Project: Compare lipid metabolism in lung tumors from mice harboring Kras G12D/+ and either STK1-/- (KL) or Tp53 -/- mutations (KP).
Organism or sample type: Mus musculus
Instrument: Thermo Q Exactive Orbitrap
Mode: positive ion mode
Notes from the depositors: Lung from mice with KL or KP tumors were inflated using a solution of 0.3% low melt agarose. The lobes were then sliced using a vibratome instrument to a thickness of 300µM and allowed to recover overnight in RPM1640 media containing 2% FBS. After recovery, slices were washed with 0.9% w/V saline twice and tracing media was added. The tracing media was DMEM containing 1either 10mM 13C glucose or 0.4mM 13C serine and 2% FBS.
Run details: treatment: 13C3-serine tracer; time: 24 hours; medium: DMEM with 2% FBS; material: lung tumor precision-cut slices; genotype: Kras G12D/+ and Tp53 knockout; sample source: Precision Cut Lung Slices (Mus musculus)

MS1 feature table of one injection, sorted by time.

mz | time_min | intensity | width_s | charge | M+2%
814.560 | 10.75 | 1.1e6 | 9 | - | -
884.806 | 10.75 | 9.2e5 | 44 | - | -
889.578 | 10.75 | 8.5e5 | 5 | 1 | 33
1735.086 | 10.75 | 7.6e5 | 5 | 1 | 73
862.541 | 10.76 | 2.5e6 | 5 | 1 | -
773.532 | 10.76 | 1.5e6 | 5 | 1 | -
794.723 | 10.76 | 1.1e6 | 74 | - | -
997.795 | 10.76 | 9.3e5 | 34 | 1 | -
871.548 | 10.76 | 8.0e5 | 5 | 1 | -
758.569 | 10.76 | 7.8e5 | 8 | - | -
1711.085 | 10.76 | 7.3e5 | 5 | 1 | 54
905.621 | 10.76 | 6.4e5 | 7 | - | -
1184.771 | 10.77 | 2.7e6 | 6 | 1 | 27
853.539 | 10.77 | 1.5e6 | 6 | - | -
893.675 | 10.77 | 9.6e5 | 6 | 1 | -
726.506 | 10.78 | 6.6e6 | 8 | 1 | 10
657.234 | 10.78 | 3.5e6 | 8 | - | -
805.541 | 10.78 | 2.1e6 | 11 | - | -
888.575 | 10.78 | 1.6e6 | 5 | - | -
959.524 | 10.78 | 1.4e6 | 7 | 2 | -
772.547 | 10.78 | 1.2e6 | 7 | - | -
756.526 | 10.78 | 1.1e6 | 5 | - | -
881.515 | 10.79 | 5.1e6 | 7 | 1 | -
921.773 | 10.79 | 3.9e6 | 63 | - | -
647.422 | 10.79 | 3.6e6 | 5 | 1 | 11
857.515 | 10.79 | 3.1e6 | 7 | - | -
871.758 | 10.79 | 2.6e6 | 43 | - | -
800.580 | 10.79 | 2.1e6 | 8 | 1 | -
928.588 | 10.79 | 1.6e6 | 7 | 1 | 24
767.595 | 10.79 | 1.1e6 | 7 | 1 | -
1243.752 | 10.79 | 1.1e6 | 5 | 1 | 38
734.496 | 10.79 | 9.0e5 | 13 | - | -
864.575 | 10.79 | 6.6e5 | 11 | - | -
923.780 | 10.80 | 6.5e6 | 58 | 1 | -
512.467 | 10.80 | 4.6e6 | 6 | 1 | -
665.432 | 10.80 | 1.1e6 | 5 | 1 | -
687.543 | 10.80 | 1.0e6 | 7 | 1 | -
1261.814 | 10.80 | 9.3e5 | 5 | 1 | 41
761.579 | 10.80 | 9.0e5 | 5 | - | -
794.533 | 10.80 | 8.8e5 | 4 | - | -
699.543 | 10.80 | 6.2e5 | 7 | - | -
537.487 | 10.81 | 1.4e6 | 5 | 1 | -
909.548 | 10.82 | 3.9e6 | 5 | 1 | -
801.552 | 10.82 | 1.5e6 | 5 | 1 | -
817.498 | 10.82 | 1.3e6 | 4 | 1 | -
939.788 | 10.82 | 7.4e5 | 50 | - | -
907.797 | 10.82 | 6.6e5 | 36 | - | -
926.575 | 10.83 | 6.0e6 | 5 | 1 | -
811.522 | 10.83 | 3.6e6 | 9 | 1 | 10
808.512 | 10.83 | 2.8e6 | 10 | - | -
1630.042 | 10.83 | 6.6e5 | 6 | 1 | -
828.564 | 10.84 | 2.2e6 | 5 | 1 | -
798.564 | 10.84 | 1.7e6 | 7 | 1 | -
785.555 | 10.84 | 9.8e5 | 5 | - | -
1606.042 | 10.84 | 9.0e5 | 4 | 1 | -
845.591 | 10.85 | 1.8e6 | 5 | 1 | -
704.512 | 10.85 | 1.6e6 | 10 | - | -
793.498 | 10.85 | 1.2e6 | 6 | 1 | -
1542.026 | 10.85 | 7.8e5 | 4 | 1 | 51
786.631 | 10.85 | 7.2e5 | 5 | - | -
769.499 | 10.86 | 4.0e6 | 6 | 1 | -
1494.027 | 10.86 | 2.5e6 | 4 | 1 | 43
809.516 | 10.86 | 2.5e6 | 9 | - | -
538.483 | 10.86 | 2.4e6 | 6 | - | -
809.543 | 10.86 | 2.1e6 | 4 | 1 | -
1632.058 | 10.86 | 2.0e6 | 5 | 1 | 52
882.570 | 10.86 | 1.8e6 | 12 | - | -
1518.025 | 10.86 | 1.7e6 | 3 | 1 | 46
1527.048 | 10.86 | 1.7e6 | 4 | 1 | 46
1608.058 | 10.86 | 1.6e6 | 5 | 1 | -
791.575 | 10.86 | 1.5e6 | 5 | - | -
792.517 | 10.86 | 1.2e6 | 4 | 1 | -
829.539 | 10.86 | 1.2e6 | 12 | - | -
790.572 | 10.86 | 9.4e5 | 4 | - | -
650.439 | 10.86 | 7.4e5 | 6 | - | -
1745.079 | 10.86 | 6.8e5 | 5 | 1 | -
750.564 | 10.87 | 4.3e6 | 6 | 1 | 12
793.582 | 10.87 | 2.6e6 | 5 | - | -
907.530 | 10.87 | 2.6e6 | 7 | 1 | -
811.596 | 10.87 | 1.3e6 | 4 | - | -
1656.056 | 10.87 | 7.5e5 | 4 | 1 | 45
1770.089 | 10.87 | 7.3e5 | 4 | 1 | 54
584.488 | 10.87 | 6.7e5 | 5 | - | -
792.578 | 10.87 | 1.6e6 | 5 | - | -
863.627 | 10.87 | 9.4e5 | 5 | - | -
762.518 | 10.87 | 8.3e5 | 11 | - | -
826.594 | 10.87 | 7.2e5 | 6 | 1 | -
768.517 | 10.88 | 2.3e6 | 5 | 1 | 16
797.595 | 10.88 | 2.0e6 | 6 | 1 | -
744.517 | 10.88 | 1.6e6 | 5 | 1 | -
1245.788 | 10.88 | 1.1e6 | 5 | 1 | -
1747.092 | 10.88 | 7.1e5 | 6 | - | -
533.356 | 10.88 | 6.8e5 | 5 | 2 | -
566.478 | 10.88 | 6.6e5 | 5 | - | -
784.512 | 10.89 | 3.8e6 | 12 | 1 | 32
785.542 | 10.89 | 3.6e6 | 5 | 1 | -
910.580 | 10.89 | 3.0e6 | 4 | 1 | -
761.543 | 10.89 | 2.3e6 | 5 | 1 | -
806.532 | 10.89 | 1.3e6 | 5 | 1 | -
883.572 | 10.89 | 1.1e6 | 8 | 1 | -
792.537 | 10.89 | 1.0e6 | 6 | 1 | -
539.486 | 10.89 | 9.1e5 | 6 | - | -
904.735 | 10.89 | 9.0e5 | 15 | - | -
936.779 | 10.89 | 8.3e5 | 36 | - | -
762.563 | 10.89 | 6.9e5 | 11 | 1 | -
812.598 | 10.89 | 6.6e5 | 4 | - | -
698.454 | 10.89 | 6.3e5 | 5 | - | -
862.625 | 10.90 | 1.9e6 | 7 | - | -
1209.746 | 10.90 | 1.3e6 | 5 | 1 | 30
875.771 | 10.90 | 7.4e5 | 5 | - | -
763.522 | 10.91 | 4.5e6 | 12 | 1 | -
787.522 | 10.91 | 4.3e6 | 11 | 1 | -
760.512 | 10.91 | 3.2e6 | 13 | 1 | -
566.418 | 10.91 | 2.2e6 | 6 | 1 | -
1024.677 | 10.91 | 1.8e6 | 5 | 1 | -
1244.785 | 10.91 | 1.3e6 | 6 | - | -
844.614 | 10.91 | 8.2e5 | 5 | 1 | -
612.592 | 10.92 | 4.0e6 | 24 | - | -
1249.739 | 10.92 | 2.7e6 | 5 | 1 | 26
552.498 | 10.92 | 2.7e6 | 5 | 1 | -
522.488 | 10.92 | 1.5e6 | 4 | 1 | -
796.548 | 10.92 | 1.0e6 | 6 | 1 | -
868.569 | 10.93 | 7.1e5 | 9 | - | -
838.559 | 10.94 | 3.6e6 | 5 | 1 | -
563.503 | 10.94 | 2.4e6 | 7 | 1 | -
758.533 | 10.94 | 1.5e6 | 5 | 1 | 18
821.533 | 10.94 | 1.5e6 | 5 | 1 | -
757.574 | 10.94 | 3.8e6 | 4 | 1 | 10
864.557 | 10.94 | 1.1e6 | 9 | - | -
825.693 | 10.94 | 8.8e5 | 19 | 1 | -
901.786 | 10.95 | 4.8e6 | 44 | - | -
613.595 | 10.95 | 1.6e6 | 25 | 1 | -
714.505 | 10.95 | 1.2e6 | 5 | 1 | -
835.558 | 10.95 | 6.5e5 | 4 | - | -
754.547 | 10.96 | 1.5e6 | 10 | - | -
902.720 | 10.96 | 9.6e5 | 8 | 1 | -
829.708 | 10.96 | 7.8e5 | 15 | - | -
752.543 | 10.96 | 7.1e5 | 5 | - | -
938.792 | 10.96 | 6.9e5 | 17 | - | -
797.532 | 10.97 | 4.1e6 | 5 | 1 | 10
888.595 | 10.97 | 2.7e6 | 6 | 1 | -
706.538 | 10.97 | 1.5e6 | 15 | - | -
705.553 | 10.97 | 1.3e6 | 5 | - | -
691.510 | 10.97 | 1.1e6 | 12 | - | -
834.527 | 10.97 | 1.1e6 | 9 | - | -
749.532 | 10.97 | 7.9e5 | 5 | - | -
835.579 | 10.97 | 7.6e5 | 7 | - | -
900.713 | 10.97 | 7.2e5 | 14 | - | -
731.521 | 10.97 | 6.7e5 | 5 | - | -
1040.673 | 10.97 | 6.3e5 | 5 | - | -
811.559 | 10.98 | 1.3e6 | 5 | 1 | -
713.511 | 10.98 | 9.7e5 | 6 | - | -
637.519 | 10.99 | 2.5e6 | 5 | 1 | -
811.530 | 10.99 | 2.3e6 | 6 | - | -
914.575 | 10.99 | 1.7e6 | 6 | 1 | -
753.543 | 11.00 | 3.5e6 | 10 | - | -
793.582 | 11.00 | 3.0e6 | 6 | 1 | -
690.506 | 11.00 | 2.9e6 | 11 | - | -
810.528 | 11.00 | 2.2e6 | 14 | - | -
800.580 | 11.00 | 1.6e6 | 8 | - | -
730.527 | 11.00 | 1.5e6 | 11 | - | -
788.563 | 11.00 | 1.3e6 | 6 | - | -
789.567 | 11.00 | 1.2e6 | 6 | - | -
897.548 | 11.00 | 1.1e6 | 5 | 1 | -
794.532 | 11.00 | 9.9e5 | 5 | 1 | -
770.533 | 11.00 | 7.9e5 | 6 | 1 | -
684.526 | 11.00 | 7.4e5 | 7 | - | -
706.557 | 11.00 | 6.4e5 | 5 | - | -
802.520 | 11.01 | 4.7e6 | 6 | 1 | 11
928.590 | 11.01 | 3.3e6 | 7 | 1 | 22
792.579 | 11.01 | 1.9e6 | 7 | - | -
692.554 | 11.01 | 1.2e6 | 5 | - | -
799.601 | 11.01 | 1.1e6 | 7 | 1 | -
701.583 | 11.01 | 1.0e6 | 4 | - | -
838.540 | 11.01 | 1.0e6 | 4 | 1 | -
699.576 | 11.01 | 1.0e6 | 5 | - | -
695.564 | 11.01 | 1.0e6 | 6 | 1 | 95
807.629 | 11.01 | 8.7e5 | 5 | 1 | 80
805.622 | 11.01 | 8.0e5 | 7 | - | -
1451.032 | 11.01 | 7.2e5 | 4 | 1 | -
705.597 | 11.01 | 6.5e5 | 6 | - | -
795.588 | 11.01 | 3.8e6 | 6 | 1 | 81
1458.038 | 11.01 | 3.3e6 | 3 | 1 | 38
866.574 | 11.01 | 2.2e6 | 5 | 1 | -
689.543 | 11.01 | 1.7e6 | 6 | - | -
687.536 | 11.01 | 1.5e6 | 4 | - | -
685.530 | 11.01 | 9.9e5 | 5 | - | -
881.594 | 11.01 | 8.4e5 | 5 | - | -
700.488 | 11.02 | 6.5e6 | 5 | 1 | -
752.522 | 11.02 | 5.5e6 | 12 | - | -
785.554 | 11.02 | 2.1e6 | 7 | 1 | 63
1356.006 | 11.02 | 2.1e6 | 4 | 1 | 38
690.546 | 11.02 | 1.4e6 | 6 | - | -
688.539 | 11.02 | 1.3e6 | 6 | - | -
862.768 | 11.02 | 1.1e6 | 38 | - | -
686.533 | 11.02 | 1.0e6 | 6 | - | -
798.598 | 11.02 | 1.0e6 | 6 | - | -
895.531 | 11.02 | 8.5e5 | 6 | 1 | -
513.536 | 11.02 | 8.1e5 | 5 | 1 | -
891.535 | 11.02 | 7.8e5 | 5 | - | -
877.634 | 11.02 | 6.3e5 | 5 | - | -
589.519 | 11.03 | 6.1e6 | 8 | 1 | 11
873.548 | 11.03 | 5.7e6 | 5 | 1 | 19
911.564 | 11.03 | 2.1e6 | 7 | 1 | 27
691.549 | 11.03 | 2.0e6 | 6 | - | -
849.548 | 11.03 | 1.8e6 | 6 | 1 | 16
862.579 | 11.03 | 1.7e6 | 4 | 1 | -
693.557 | 11.03 | 1.6e6 | 6 | 1 | -
854.646 | 11.03 | 1.1e6 | 4 | - | -
703.590 | 11.03 | 7.7e5 | 6 | - | -
837.642 | 11.04 | 2.1e6 | 5 | 1 | -
821.553 | 11.04 | 1.9e6 | 5 | 1 | -
561.524 | 11.04 | 1.9e6 | 5 | 1 | -
696.475 | 11.05 | 2.8e6 | 5 | 1 | 15
1081.699 | 11.05 | 1.9e6 | 5 | 1 | -
828.704 | 11.05 | 1.2e6 | 20 | - | -
867.536 | 11.05 | 1.1e6 | 5 | 1 | -
912.594 | 11.05 | 1.1e6 | 10 | 1 | -
1401.017 | 11.05 | 8.4e5 | 3 | 1 | 54
605.550 | 11.05 | 6.9e5 | 8 | - | -
748.548 | 11.06 | 5.8e6 | 10 | 1 | 11
613.271 | 11.06 | 3.9e6 | 4 | 1 | -
902.789 | 11.06 | 1.2e6 | 34 | - | -
680.452 | 11.06 | 1.1e6 | 4 | - | -
566.552 | 11.06 | 8.4e5 | 5 | - | -
1446.026 | 11.06 | 7.8e5 | 3 | 1 | -
745.498 | 11.07 | 2.8e6 | 5 | 1 | -
948.330 | 11.07 | 1.9e6 | 5 | 1 | -
786.528 | 11.07 | 1.4e6 | 15 | - | -
772.548 | 11.07 | 1.4e6 | 10 | - | -
775.548 | 11.07 | 1.2e6 | 6 | 1 | -
972.734 | 11.07 | 1.0e6 | 7 | 1 | -
1237.814 | 11.07 | 9.6e5 | 5 | - | -
730.539 | 11.07 | 6.4e5 | 2 | - | -
825.647 | 11.07 | 6.3e5 | 8 | 1 | -
1065.704 | 11.08 | 2.2e6 | 5 | 1 | 30
840.576 | 11.08 | 1.2e6 | 6 | 1 | -
757.537 | 11.08 | 1.0e6 | 5 | 1 | -
673.229 | 11.08 | 7.4e5 | 7 | - | -
649.401 | 11.08 | 1.8e6 | 5 | 1 | -
805.537 | 11.08 | 1.6e6 | 4 | - | -
776.522 | 11.08 | 1.5e6 | 6 | - | -
947.524 | 11.08 | 1.2e6 | 5 | 2 | -
536.277 | 11.08 | 9.3e5 | 4 | 1 | -
823.547 | 11.08 | 9.2e5 | 6 | 1 | -
664.491 | 11.08 | 7.0e5 | 12 | 1 | -
776.580 | 11.09 | 5.0e6 | 6 | 1 | 13
732.553 | 11.09 | 1.6e6 | 11 | - | -
1560.059 | 11.09 | 1.3e6 | 4 | 1 | -
779.589 | 11.09 | 9.9e5 | 7 | - | -
948.527 | 11.09 | 7.7e5 | 6 | - | -
1674.089 | 11.09 | 6.7e5 | 5 | 1 | 83
895.569 | 11.09 | 6.6e5 | 4 | 1 | -
1238.817 | 11.09 | 6.4e5 | 5 | - | -
723.540 | 11.10 | 3.5e6 | 5 | 1 | -
816.574 | 11.10 | 2.1e6 | 5 | 1 | -
793.548 | 11.10 | 2.0e6 | 5 | - | -
811.531 | 11.10 | 1.2e6 | 7 | 1 | -
789.537 | 11.10 | 1.2e6 | 12 | - | -
732.597 | 11.10 | 1.0e6 | 4 | - | -
1279.824 | 11.10 | 8.5e5 | 7 | 1 | -
968.529 | 11.10 | 7.3e5 | 5 | - | -
635.539 | 11.10 | 6.9e5 | 4 | - | -
865.770 | 11.10 | 6.8e5 | 53 | - | -
736.547 | 11.10 | 6.4e5 | 5 | - | -
1033.734 | 11.11 | 6.4e6 | 5 | 1 | 23
960.531 | 11.11 | 4.1e6 | 4 | 2 | -
1263.830 | 11.11 | 2.1e6 | 5 | 1 | 43
709.609 | 11.11 | 2.0e6 | 5 | - | -
799.548 | 11.11 | 1.2e6 | 5 | 1 | -
761.532 | 11.11 | 1.1e6 | 3 | - | -
1032.727 | 11.11 | 9.6e5 | 5 | - | -
777.525 | 11.11 | 7.9e5 | 7 | - | -
687.495 | 11.11 | 6.9e5 | 3 | - | -
607.508 | 11.11 | 6.9e5 | 5 | - | -
769.548 | 11.12 | 5.4e6 | 4 | 1 | -
753.525 | 11.12 | 2.5e6 | 12 | - | -
802.538 | 11.12 | 1.8e6 | 6 | - | -
790.538 | 11.12 | 1.7e6 | 6 | 1 | -
639.534 | 11.12 | 1.3e6 | 5 | 1 | -
778.558 | 11.12 | 1.2e6 | 5 | - | -
916.590 | 11.12 | 1.1e6 | 4 | 1 | -
852.576 | 11.12 | 8.4e5 | 6 | 1 | -
935.779 | 11.12 | 8.4e5 | 18 | - | -
1024.677 | 11.13 | 6.0e6 | 6 | 1 | 24
1229.772 | 11.13 | 2.9e6 | 6 | 1 | 31
530.287 | 11.13 | 1.4e6 | 5 | 1 | -
739.525 | 11.13 | 1.3e6 | 9 | - | -
707.541 | 11.13 | 8.9e5 | 4 | - | -
711.496 | 11.13 | 7.8e5 | 5 | - | -
774.503 | 11.13 | 7.6e5 | 3 | - | -
1015.723 | 11.13 | 7.5e5 | 4 | - | -
736.584 | 11.13 | 7.1e5 | 5 | - | -
1006.667 | 11.13 | 6.8e5 | 6 | 1 | -
512.277 | 11.14 | 2.5e6 | 4 | 1 | -
583.508 | 11.14 | 2.0e6 | 5 | 1 | -
750.563 | 11.14 | 7.4e5 | 4 | - | -
659.512 | 11.15 | 2.4e6 | 6 | 1 | -
954.606 | 11.15 | 1.3e6 | 5 | 1 | 34
1586.074 | 11.15 | 1.0e6 | 4 | 1 | 56
736.512 | 11.15 | 9.0e5 | 8 | 1 | -
526.293 | 11.15 | 8.6e5 | 7 | - | -
803.541 | 11.15 | 7.5e5 | 7 | - | -
544.303 | 11.15 | 1.5e6 | 5 | 1 | -
1529.065 | 11.15 | 8.4e5 | 5 | 1 | -
1516.089 | 11.15 | 7.1e5 | 3 | - | -
679.448 | 11.16 | 4.6e6 | 5 | 1 | 12
798.527 | 11.16 | 1.3e6 | 7 | 1 | -
698.557 | 11.16 | 1.2e6 | 7 | 1 | -
828.535 | 11.16 | 1.1e6 | 10 | 1 | -
764.506 | 11.16 | 8.4e5 | 15 | - | -
771.514 | 11.17 | 5.3e6 | 5 | 1 | 15
708.553 | 11.17 | 4.4e6 | 5 | - | -
1498.058 | 11.17 | 4.2e6 | 4 | 1 | 46
767.542 | 11.17 | 1.7e6 | 6 | - | -
1555.080 | 11.17 | 7.5e5 | 6 | 1 | -
1450.086 | 11.17 | 7.2e5 | 4 | 1 | -
1408.037 | 11.18 | 1.6e6 | 4 | 1 | 46
799.584 | 11.18 | 1.3e6 | 4 | - | -
771.565 | 11.18 | 1.2e6 | 5 | 1 | -
932.613 | 11.18 | 1.0e6 | 6 | 1 | -
774.527 | 11.18 | 6.7e5 | 6 | - | -
715.510 | 11.18 | 6.5e5 | 8 | - | -
738.505 | 11.18 | 6.4e5 | 8 | - | -
1453.048 | 11.19 | 4.6e6 | 5 | 1 | 43
726.504 | 11.19 | 4.4e6 | 6 | 1 | -
897.622 | 11.19 | 2.7e6 | 4 | 1 | -
1612.090 | 11.19 | 1.6e6 | 4 | 1 | 42
615.534 | 11.19 | 1.5e6 | 6 | 1 | -
765.537 | 11.20 | 5.9e6 | 13 | 1 | -
810.567 | 11.20 | 4.3e6 | 10 | - | -
721.585 | 11.20 | 4.0e6 | 5 | 1 | 12
677.559 | 11.20 | 3.1e6 | 5 | 1 | 34
709.557 | 11.20 | 2.0e6 | 6 | - | -
763.558 | 11.20 | 1.5e6 | 5 | 1 | -
1660.089 | 11.20 | 1.1e6 | 3 | 1 | -
875.564 | 11.20 | 9.1e5 | 4 | - | -
622.480 | 11.20 | 7.7e5 | 6 | - | -
680.545 | 11.20 | 7.3e5 | 8 | - | -
892.590 | 11.20 | 7.2e5 | 6 | - | -
774.564 | 11.21 | 4.8e6 | 6 | 1 | -
768.551 | 11.21 | 2.4e6 | 4 | - | -
933.546 | 11.21 | 1.8e6 | 4 | 1 | -
587.540 | 11.21 | 1.1e6 | 5 | - | -
661.468 | 11.21 | 7.0e5 | 5 | - | -
1636.090 | 11.22 | 2.3e6 | 4 | 1 | 64
819.597 | 11.22 | 8.7e5 | 8 | 1 | -
932.769 | 11.22 | 1.1e6 | 19 | - | -
733.557 | 11.22 | 1.1e6 | 6 | - | -
746.533 | 11.22 | 1.1e6 | 5 | - | -
566.514 | 11.22 | 7.8e5 | 3 | - | -
647.422 | 11.22 | 7.6e5 | 4 | 1 | -
588.543 | 11.22 | 7.5e5 | 6 | - | -
764.533 | 11.23 | 2.5e6 | 13 | - | -
536.503 | 11.23 | 2.5e6 | 5 | 1 | -
861.764 | 11.23 | 2.0e6 | 46 | - | -
844.818 | 11.23 | 1.7e6 | 17 | - | -
760.548 | 11.23 | 1.2e6 | 7 | 1 | -
1591.079 | 11.23 | 1.1e6 | 5 | 1 | -
865.600 | 11.23 | 1.0e6 | 5 | - | -
821.604 | 11.23 | 1.0e6 | 10 | - | -
907.635 | 11.24 | 2.6e6 | 6 | 1 | -
583.324 | 11.24 | 2.3e6 | 6 | 1 | -
845.822 | 11.24 | 1.6e6 | 26 | 1 | 67
934.822 | 11.24 | 1.5e6 | 10 | - | -
852.554 | 11.24 | 1.2e6 | 5 | 1 | -
864.595 | 11.24 | 1.2e6 | 5 | - | -
662.475 | 11.24 | 1.1e6 | 9 | 1 | -
994.785 | 11.24 | 1.0e6 | 17 | - | -
1750.122 | 11.25 | 5.5e6 | 5 | 1 | 54
970.785 | 11.25 | 4.1e6 | 25 | - | -
1791.147 | 11.25 | 2.2e6 | 5 | 1 | 81
932.845 | 11.25 | 2.1e6 | 28 | - | -
839.802 | 11.25 | 2.1e6 | 25 | - | -
856.569 | 11.25 | 1.6e6 | 13 | - | -
603.293 | 11.25 | 1.4e6 | 7 | - | -
1767.148 | 11.25 | 1.3e6 | 6 | 1 | 73
811.571 | 11.25 | 1.2e6 | 8 | - | -
526.482 | 11.25 | 8.0e5 | 23 | - | -
830.772 | 11.26 | 5.5e6 | 27 | - | -
882.570 | 11.26 | 3.8e6 | 5 | 1 | 23
854.554 | 11.26 | 2.4e6 | 17 | 1 | -
858.754 | 11.26 | 2.1e6 | 39 | 1 | -
842.812 | 11.26 | 1.3e6 | 10 | - | -
645.545 | 11.26 | 8.6e5 | 8 | 1 | -
933.773 | 11.26 | 8.3e5 | 10 | - | -
885.580 | 11.27 | 9.0e5 | 4 | - | -
718.582 | 11.27 | 8.3e5 | 3 | - | -
870.557 | 11.27 | 7.9e5 | 5 | - | -
508.472 | 11.27 | 6.4e5 | 3 | - | -
905.790 | 11.27 | 6.3e5 | 25 | - | -
675.590 | 11.28 | 6.7e6 | 5 | 1 | 9
835.788 | 11.28 | 5.5e6 | 26 | 1 | 45
809.605 | 11.28 | 3.7e6 | 6 | 1 | 18
840.805 | 11.28 | 1.4e6 | 25 | - | -
1663.110 | 11.28 | 1.0e6 | 7 | 1 | -
925.517 | 11.28 | 6.9e5 | 7 | - | -
952.832 | 11.28 | 6.3e5 | 11 | - | -
794.553 | 11.28 | 6.6e6 | 6 | 1 | 10
827.762 | 11.28 | 5.9e6 | 27 | - | -
